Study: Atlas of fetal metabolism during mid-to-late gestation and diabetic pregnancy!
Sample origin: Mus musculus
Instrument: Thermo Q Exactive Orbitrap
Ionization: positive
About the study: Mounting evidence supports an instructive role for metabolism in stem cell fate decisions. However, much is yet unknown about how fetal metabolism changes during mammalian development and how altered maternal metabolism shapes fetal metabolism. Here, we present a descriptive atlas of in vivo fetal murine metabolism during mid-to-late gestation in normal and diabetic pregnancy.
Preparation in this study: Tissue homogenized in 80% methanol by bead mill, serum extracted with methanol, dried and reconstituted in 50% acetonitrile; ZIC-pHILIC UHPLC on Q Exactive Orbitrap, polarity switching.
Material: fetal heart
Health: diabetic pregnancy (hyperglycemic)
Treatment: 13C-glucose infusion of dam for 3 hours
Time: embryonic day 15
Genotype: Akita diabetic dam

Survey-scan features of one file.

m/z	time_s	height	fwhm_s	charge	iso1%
217.007	1344	8.2e3	245	-	-
130.933	1344	6.9e3	269	-	-
337.941	1344	5.9e3	297	-	-
199.014	1344	4.8e3	294	-	-
434.857	1344	4.6e3	62	-	-
192.958	1344	4.4e3	224	-	-
237.981	1344	3.9e3	35	-	-
198.112	1344	3.8e3	21	-	-
97.992	1347	7.5e4	336	-	-
123.041	1347	5.0e4	350	-	-
141.051	1347	4.0e4	333	-	-
166.046	1347	3.5e4	290	-	-
140.997	1347	2.3e4	272	-	-
197.009	1347	1.6e4	301	-	-
240.998	1347	7.5e3	248	-	-
182.029	1347	7.5e3	181	-	-
325.960	1347	6.2e3	284	-	-
282.973	1347	5.8e3	142	-	-
284.988	1347	5.2e3	205	-	-
224.076	1347	5.2e3	111	-	-
178.993	1347	5.0e3	132	-	-
159.008	1351	1.2e4	237	-	-
256.976	1351	8.1e3	248	-	-
79.030	1351	8.0e3	24	-	-
155.982	1351	5.2e3	94	-	-
100.025	1351	5.0e3	167	-	-
178.099	1351	4.6e3	115	-	-
143.030	1351	4.5e3	122	-	-
84.045	1351	4.0e3	91	-	-
116.002	1354	1.5e4	329	-	-
239.964	1354	1.3e4	312	-	-
212.986	1354	1.0e4	294	-	-
236.897	1354	9.7e3	319	-	-
300.965	1354	6.2e3	284	-	-
80.021	1354	6.0e3	361	-	-
139.982	1354	5.7e3	163	-	-
143.011	1354	5.2e3	323	-	-
190.144	1354	4.8e3	340	-	-
135.067	1358	7.9e4	350	-	-
136.950	1358	4.0e4	333	-	-
96.958	1358	3.6e4	329	-	-
122.007	1358	3.3e4	329	-	-
304.937	1358	2.5e4	319	-	-
88.058	1358	1.9e4	544	-	-
195.977	1358	1.6e4	132	-	-
200.932	1358	1.1e4	101	-	-
130.050	1358	8.1e3	361	-	-
180.940	1358	7.9e3	323	-	-
220.920	1358	7.9e3	319	-	-
260.912	1358	6.6e3	319	-	-
124.041	1358	6.4e3	319	-	-
162.929	1361	8.3e4	336	-	-
137.984	1361	8.3e4	333	-	-
164.067	1361	6.5e4	357	-	-
291.068	1361	3.9e4	282	-	-
290.034	1361	3.4e4	328	-	-
356.006	1361	1.8e4	326	-	-
274.057	1361	1.7e4	286	-	-
275.091	1361	1.5e4	257	-	-
150.076	1361	6.8e3	371	-	-
180.045	1364	3.4e4	371	-	-
157.029	1364	2.1e4	353	-	-
179.011	1364	7.2e3	326	-	-
395.999	1364	6.4e3	34	-	-
212.128	1368	5.0e4	41	-	-
257.153	1368	3.6e4	27	-	-
212.064	1368	3.0e4	24	-	-
212.138	1368	1.2e4	65	-	-
126.053	1368	1.0e4	27	-	-
340.041	1368	9.8e3	40	-	-
202.069	1368	8.3e3	332	-	-
163.033	1368	8.2e3	333	-	-
351.937	1371	4.0e4	335	-	-
374.903	1371	2.9e4	339	-	-
249.185	1371	1.3e4	20	-	-
212.054	1371	1.3e4	47	-	-
212.075	1371	1.3e4	30	-	-
350.326	1371	1.3e4	30	-	-
212.078	1371	9.2e3	97	-	-
408.368	1371	8.8e3	13	-	-
432.238	1374	1.2e5	23	1	25
295.238	1374	9.1e4	20	1	18
415.211	1374	7.4e4	20	1	26
256.059	1374	5.7e4	37	-	-
212.087	1374	5.4e4	40	-	-
288.253	1374	5.2e4	20	-	-
258.243	1374	5.2e4	20	-	-
212.085	1374	5.1e4	207	-	-
222.149	1374	4.6e4	20	-	-
262.238	1374	4.4e4	23	-	-
318.300	1374	3.5e4	23	-	-
346.982	1374	3.4e4	310	-	-
212.131	1374	3.1e4	65	-	-
244.227	1374	3.1e4	20	-	-
304.248	1374	2.9e4	30	-	-
212.178	1374	2.7e4	40	-	-
339.264	1374	2.7e4	20	-	-
332.279	1374	2.5e4	23	-	-
418.893	1374	2.5e4	339	-	-
378.900	1374	2.3e4	320	-	-
315.253	1374	2.3e4	23	-	-
258.206	1374	2.2e4	23	-	-
216.196	1374	2.1e4	20	-	-
230.211	1374	2.1e4	20	-	-
177.055	1374	2.0e4	23	-	-
316.284	1374	1.9e4	20	-	-
299.258	1374	1.9e4	23	-	-
452.881	1374	1.9e4	20	-	-
267.206	1374	1.8e4	20	-	-
166.975	1374	1.8e4	54	-	-
545.999	1374	1.8e4	26	-	-
161.096	1374	1.8e4	27	-	-
394.353	1374	1.8e4	23	-	-
316.188	1374	1.8e4	16	-	-
296.051	1374	1.5e4	30	-	-
353.266	1374	1.5e4	13	-	-
227.200	1374	1.4e4	27	-	-
240.196	1374	1.4e4	17	-	-
310.201	1374	1.4e4	20	-	-
286.274	1374	1.3e4	20	-	-
255.232	1374	1.3e4	30	-	-
294.206	1374	1.3e4	23	-	-
311.945	1374	1.3e4	285	-	-
438.379	1374	1.2e4	30	-	-
376.342	1374	1.2e4	27	-	-
260.222	1374	1.1e4	16	-	-
306.300	1374	1.1e4	16	-	-
256.984	1374	1.1e4	30	-	-
188.165	1374	1.0e4	20	-	-
232.191	1374	1.0e4	23	-	-
283.263	1374	1.0e4	16	-	-
208.170	1374	9.6e3	17	-	-
315.149	1374	9.6e3	30	-	-
428.276	1374	9.3e3	16	-	-
482.405	1374	9.2e3	23	-	-
357.147	1374	8.3e3	13	-	-
280.984	1374	8.1e3	47	-	-
241.216	1374	7.6e3	26	-	-
204.160	1374	7.2e3	44	-	-
250.180	1378	1.2e5	20	1	13
250.051	1378	1.2e5	40	1	7
228.196	1378	8.8e4	26	1	17
238.180	1378	7.8e4	20	1	16
117.070	1378	7.5e4	23	-	-
256.263	1378	7.5e4	17	1	18
158.154	1378	7.3e4	20	-	-
228.232	1378	5.7e4	20	-	-
209.069	1378	5.5e4	51	-	-
212.061	1378	5.2e4	47	-	-
200.201	1378	5.0e4	17	-	-
172.170	1378	4.7e4	20	-	-
212.106	1378	4.6e4	58	-	-
272.258	1378	4.6e4	17	-	-
224.201	1378	4.3e4	20	-	-
405.200	1378	4.3e4	23	1	20
330.170	1378	4.2e4	23	1	17
220.170	1378	3.9e4	17	-	-
213.094	1378	3.7e4	37	-	-
406.222	1378	3.4e4	20	-	-
210.186	1378	3.1e4	20	-	-
186.185	1378	3.0e4	20	-	-
375.937	1378	2.8e4	30	-	-
200.165	1378	2.8e4	26	-	-
214.180	1378	2.7e4	26	-	-
225.196	1378	2.6e4	20	-	-
370.233	1378	2.6e4	23	-	-
212.033	1378	2.6e4	40	-	-
293.222	1378	2.5e4	23	-	-
284.197	1378	2.5e4	40	-	-
166.086	1378	2.4e4	23	-	-
284.295	1378	2.3e4	23	-	-
423.249	1378	2.3e4	20	-	-
297.160	1378	2.2e4	23	-	-
234.185	1378	2.2e4	23	-	-
300.290	1378	2.1e4	20	-	-
212.014	1378	2.0e4	23	-	-
373.945	1378	2.0e4	30	-	-
353.207	1378	2.0e4	23	-	-
330.217	1378	1.9e4	20	-	-
214.217	1378	1.9e4	20	-	-
144.138	1378	1.8e4	23	-	-
370.982	1378	1.8e4	37	-	-
381.298	1378	1.7e4	20	-	-
198.186	1378	1.7e4	23	-	-
177.128	1378	1.6e4	20	-	-
246.196	1378	1.6e4	20	-	-
261.160	1378	1.6e4	23	-	-
242.248	1378	1.6e4	17	-	-
211.170	1378	1.5e4	20	-	-
241.086	1378	1.4e4	23	-	-
219.099	1378	1.4e4	17	-	-
313.190	1378	1.4e4	16	-	-
251.176	1378	1.4e4	20	-	-
230.118	1378	1.3e4	23	-	-
257.222	1378	1.3e4	27	-	-
162.113	1378	1.2e4	27	-	-
146.118	1378	1.2e4	37	-	-
212.112	1378	1.2e4	58	-	-
328.202	1378	1.2e4	20	-	-
335.157	1378	1.2e4	30	-	-
